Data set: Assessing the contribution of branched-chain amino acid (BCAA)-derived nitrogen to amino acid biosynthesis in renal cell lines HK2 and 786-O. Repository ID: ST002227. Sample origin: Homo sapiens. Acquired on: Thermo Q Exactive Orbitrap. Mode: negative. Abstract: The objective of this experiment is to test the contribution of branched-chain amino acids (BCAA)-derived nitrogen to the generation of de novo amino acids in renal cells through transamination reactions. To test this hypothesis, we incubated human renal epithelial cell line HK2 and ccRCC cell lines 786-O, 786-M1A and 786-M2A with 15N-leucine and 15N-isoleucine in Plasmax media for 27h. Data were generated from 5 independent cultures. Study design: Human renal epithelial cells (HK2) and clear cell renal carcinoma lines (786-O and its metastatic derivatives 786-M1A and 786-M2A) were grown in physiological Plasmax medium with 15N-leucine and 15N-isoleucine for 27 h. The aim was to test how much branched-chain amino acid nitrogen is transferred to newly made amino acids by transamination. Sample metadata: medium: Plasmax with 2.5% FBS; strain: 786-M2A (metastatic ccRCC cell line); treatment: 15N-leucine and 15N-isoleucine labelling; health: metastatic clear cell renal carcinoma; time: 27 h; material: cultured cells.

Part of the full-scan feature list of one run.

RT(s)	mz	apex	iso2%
678	277.144	5.6e4	-
679	105.936	5.7e5	-
679	144.975	4.5e5	-
679	142.917	1.3e5	-
679	110.024	9.3e4	-
679	228.064	6.4e4	-
681	129.092	6.1e5	-
681	103.003	1.4e5	-
681	229.082	7.3e4	-
681	312.913	6.0e4	-
681	237.950	5.2e4	-
682	171.006	4.4e5	-
682	334.895	1.3e5	-
682	328.878	1.1e5	-
682	134.894	1.1e5	-
682	122.033	1.1e5	-
682	253.049	8.6e4	-
682	400.867	7.5e4	-
682	94.983	7.1e4	-
682	394.850	6.9e4	-
682	124.007	5.9e4	-
682	101.981	5.4e4	-
683	193.035	6.9e5	-
683	85.029	2.8e5	-
683	78.919	1.6e5	-
683	140.919	1.2e5	-
683	156.066	6.9e4	-
683	268.924	5.6e4	-
683	147.034	5.3e4	-
684	95.980	5.5e5	-
684	99.008	2.3e5	-
684	300.048	1.6e5	-
684	219.186	8.4e4	-
684	398.971	5.4e4	-
686	146.017	8.0e5	-
686	103.040	2.7e5	-
686	170.082	9.6e4	-
686	145.006	8.2e4	-
686	176.817	7.1e4	-
687	105.936	5.9e5	-
